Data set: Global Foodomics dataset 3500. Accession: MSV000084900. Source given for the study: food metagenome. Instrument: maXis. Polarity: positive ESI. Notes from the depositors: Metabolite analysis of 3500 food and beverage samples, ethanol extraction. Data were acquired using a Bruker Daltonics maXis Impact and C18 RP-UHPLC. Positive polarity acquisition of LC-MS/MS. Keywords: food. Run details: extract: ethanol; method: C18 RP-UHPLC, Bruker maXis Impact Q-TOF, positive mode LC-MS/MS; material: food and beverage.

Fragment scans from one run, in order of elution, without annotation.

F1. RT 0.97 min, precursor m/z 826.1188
188.0706;282
189.0731;44
205.0959;128
622.0292;1000
623.0348;116

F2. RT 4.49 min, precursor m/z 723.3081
127.0389;79
129.0543;75
145.0467;85
272.0646;426
344.0856;136
352.0778;73
353.0927;1000
354.0932;92
423.0789;716
424.0834;80
561.2187;67
633.2776;101
633.7801;109
723.3125;80

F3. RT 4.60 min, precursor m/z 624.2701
540.0057;108
622.0293;1000

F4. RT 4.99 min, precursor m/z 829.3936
146.0595;70
250.1540;1000
251.1591;153
293.1277;49
310.1908;127
338.1867;155
356.1968;130
474.2025;49
723.3502;62
829.3935;340

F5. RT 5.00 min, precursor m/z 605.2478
129.0552;80
219.0181;76
237.0275;112
261.0270;274
279.0381;1000
280.0394;78
321.0483;269
335.0638;111
347.0276;61
389.0404;244
390.0423;57
407.0502;77
467.0703;112
489.2506;69

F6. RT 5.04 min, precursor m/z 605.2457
85.0302;74
129.0543;60
219.0174;91
237.0282;131
261.0266;263
271.2402;67
279.0388;1000
280.0416;104
321.0489;312
335.0624;98
389.0399;168
407.0527;65
467.0695;126
489.2519;115

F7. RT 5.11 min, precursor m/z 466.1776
93.0711;121
121.0988;96
149.1280;99
158.9972;96
161.1357;94
163.0406;114
201.0071;187
219.0178;370
237.0286;504
255.0378;99
257.2225;92
261.0280;315
279.0373;1000
321.0521;143

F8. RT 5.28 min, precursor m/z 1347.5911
127.0384;46
137.0580;57
177.0535;523
178.0571;40
231.0574;46
249.0589;54
271.2428;45
305.1019;1000
306.1067;196
323.1120;828
324.1168;125
469.1699;60

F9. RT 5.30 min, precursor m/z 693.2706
177.0533;1000
178.0560;147
237.0280;92
261.0263;191
279.0382;874
305.1007;366
306.1028;73
321.0495;229
335.0638;132
347.0262;84
389.0380;298
467.0743;103
489.2522;175
490.2564;104

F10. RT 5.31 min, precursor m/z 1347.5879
177.0541;423
305.1018;826
306.1058;146
323.1124;1000
324.1155;180
469.1718;54

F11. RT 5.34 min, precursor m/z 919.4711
129.0536;65
145.0476;66
177.0540;1000
178.0566;107
231.0650;74
305.1049;305
323.1126;502
324.1120;83
327.1444;57
677.9725;66

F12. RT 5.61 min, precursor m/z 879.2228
407.1182;137
451.1056;1000
452.1086;198

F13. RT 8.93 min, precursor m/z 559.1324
223.0649;69
224.0605;55
225.0413;61
225.0578;59
300.0594;37
301.0532;37
302.0586;43
355.0758;36
357.0717;60
358.0725;35
559.1309;1000

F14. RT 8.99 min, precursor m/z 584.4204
119.0835;1000
125.0947;639
185.1318;450
195.1162;568
558.0164;533

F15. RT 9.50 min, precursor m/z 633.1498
137.0599;40
223.0653;101
225.0454;70
285.0099;50
286.0155;47
287.0049;42
299.0627;56
300.0626;58
301.0665;68
355.0700;78
356.0668;39
357.0700;164
358.0662;53
633.1495;1000

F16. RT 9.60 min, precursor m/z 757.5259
184.0746;46
754.5444;1000
755.5499;598

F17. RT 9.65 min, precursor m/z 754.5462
599.4324;42
754.5474;1000

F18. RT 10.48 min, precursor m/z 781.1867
184.0705;73
223.0654;44
299.0578;61
355.0683;95
357.0744;88
361.0303;50
781.1894;1000

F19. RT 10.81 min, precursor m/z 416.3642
122.0716;44
123.0780;56
150.0683;150
151.0747;1000
152.0795;152
177.0908;132
191.1062;180
205.1207;48
416.3647;199

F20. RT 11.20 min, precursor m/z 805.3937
637.4808;1000
638.4840;402
639.4863;89
803.5651;111

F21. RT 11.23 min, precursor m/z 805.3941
637.4798;1000
638.4855;373
639.4907;74
803.5673;275

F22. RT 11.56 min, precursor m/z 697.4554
80.9478;210
82.9454;91
639.4979;1000
640.4992;475
641.4941;116

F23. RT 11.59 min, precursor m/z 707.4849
337.2729;43
639.4982;1000
640.4994;409
641.5016;135

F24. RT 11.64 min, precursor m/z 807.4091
173.9880;113
216.0004;251
613.4785;126
614.4800;54
639.4955;1000
640.4965;420
641.5074;118
805.5775;304

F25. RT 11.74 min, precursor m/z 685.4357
295.8960;39
685.4360;1000

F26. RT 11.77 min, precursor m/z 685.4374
173.9875;6
685.4373;1000

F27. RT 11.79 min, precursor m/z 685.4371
685.4372;1000

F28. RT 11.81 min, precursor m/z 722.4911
495.2683;137
551.3287;145
552.3387;47
607.3946;123
608.3951;51
663.4609;103
664.4544;50
685.4371;1000
686.4384;306

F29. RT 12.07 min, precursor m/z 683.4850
90.9769;47
615.4958;1000
616.5008;362
617.5058;96

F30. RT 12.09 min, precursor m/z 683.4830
615.4981;1000
616.4993;415
617.5079;75

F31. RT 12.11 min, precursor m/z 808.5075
173.9878;660
215.9987;1000
217.0002;75
615.4955;107
616.5001;86
641.5142;244
642.5164;123
